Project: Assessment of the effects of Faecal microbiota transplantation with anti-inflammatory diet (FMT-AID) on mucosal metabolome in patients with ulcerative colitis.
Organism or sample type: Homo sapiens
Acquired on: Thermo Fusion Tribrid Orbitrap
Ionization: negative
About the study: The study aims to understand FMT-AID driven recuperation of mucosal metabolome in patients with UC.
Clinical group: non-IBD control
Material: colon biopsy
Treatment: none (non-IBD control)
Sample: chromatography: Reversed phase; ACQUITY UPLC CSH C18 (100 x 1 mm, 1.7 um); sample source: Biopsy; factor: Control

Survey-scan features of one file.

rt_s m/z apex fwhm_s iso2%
241 427.008 4.9e4 8 -
241 613.163 4.8e4 7 -
241 380.053 3.7e4 8 -
241 302.136 3.1e4 17 -
241 150.042 2.9e4 7 -
243 399.117 2.3e5 7 -
243 235.083 8.4e4 7 -
243 414.128 4.9e4 7 -
243 380.061 4.8e4 21 -
243 251.104 3.2e4 14 -
243 400.021 2.9e4 8 -
243 418.060 2.6e4 8 -
243 340.044 2.3e4 7 -
244 199.023 1.6e5 7 -
244 547.121 1.3e5 7 -
244 87.045 1.1e5 7 -
244 275.958 7.9e4 7 -
244 153.017 6.6e4 7 -
244 213.958 6.1e4 7 -
244 230.960 5.4e4 7 -
244 113.024 4.8e4 22 -
244 221.004 4.5e4 5 -
244 780.294 3.5e4 7 -
244 699.309 2.7e4 8 -
244 520.242 2.2e4 14 -
244 660.298 2.0e4 7 -
244 110.025 1.9e4 59 -
244 346.163 1.7e4 10 -
246 444.138 1.1e5 7 -
246 490.144 8.2e4 7 -
246 418.980 6.1e4 21 -
246 408.153 4.2e4 10 -
246 173.468 1.9e4 26 -
248 207.078 2.7e5 9 -
248 190.051 2.0e5 9 -
248 313.040 1.6e5 10 -
248 275.065 1.2e5 7 -
248 419.989 7.2e4 21 -
248 240.052 6.5e4 31 -
248 532.191 5.2e4 10 -
248 649.069 5.1e4 9 -
248 372.974 4.5e4 21 -
248 418.031 4.4e4 21 -
248 465.175 4.3e4 10 -
248 144.045 3.9e4 12 -
248 192.034 3.6e4 17 -
248 163.061 3.5e4 12 -
248 146.061 3.3e4 7 -
248 176.875 3.0e4 17 -
248 313.542 2.7e4 9 -
248 441.971 2.6e4 21 -
248 486.269 2.1e4 10 -
248 315.168 1.9e4 9 -
248 320.052 1.9e4 33 -
249 199.978 1.8e5 7 -
249 258.962 1.0e5 7 -
249 216.981 9.2e4 7 -
249 411.189 6.7e4 10 -
249 486.233 6.1e4 10 -
249 412.257 5.9e4 12 -
249 245.984 5.8e4 7 -
249 410.032 5.7e4 21 -
249 251.950 4.9e4 7 -
249 409.137 4.5e4 9 -
249 235.955 4.5e4 7 -
249 404.015 3.2e4 24 -
249 166.014 3.0e4 64 -
249 522.197 2.9e4 7 -
249 294.110 2.3e4 12 -
249 317.045 2.3e4 10 -
249 714.381 2.3e4 7 -
249 153.868 2.2e4 16 -
249 246.887 1.8e4 17 -
251 117.055 2.7e5 10 -
251 369.131 7.9e4 9 -
251 189.067 4.2e4 10 -
251 369.022 3.4e4 19 -
251 459.222 2.7e4 9 -
251 440.962 2.6e4 19 -
251 233.947 1.9e4 17 -
253 465.104 2.6e5 7 30
253 492.123 1.7e5 7 -
253 260.024 6.1e4 21 -
253 565.102 5.4e4 7 -
253 300.120 5.3e4 7 -
253 351.131 5.3e4 12 -
253 355.236 4.7e4 12 -
253 453.076 4.4e4 21 -
253 547.063 4.4e4 7 -
253 527.094 4.3e4 7 -
253 527.104 3.9e4 7 -
253 487.086 3.8e4 7 -
253 488.110 3.8e4 7 -
253 257.819 3.1e4 17 -
253 418.098 2.5e4 22 -
253 309.110 2.4e4 9 -
253 359.158 1.7e4 10 -
255 251.079 2.5e5 7 -
255 303.084 9.3e4 5 -
255 373.101 8.4e4 7 -
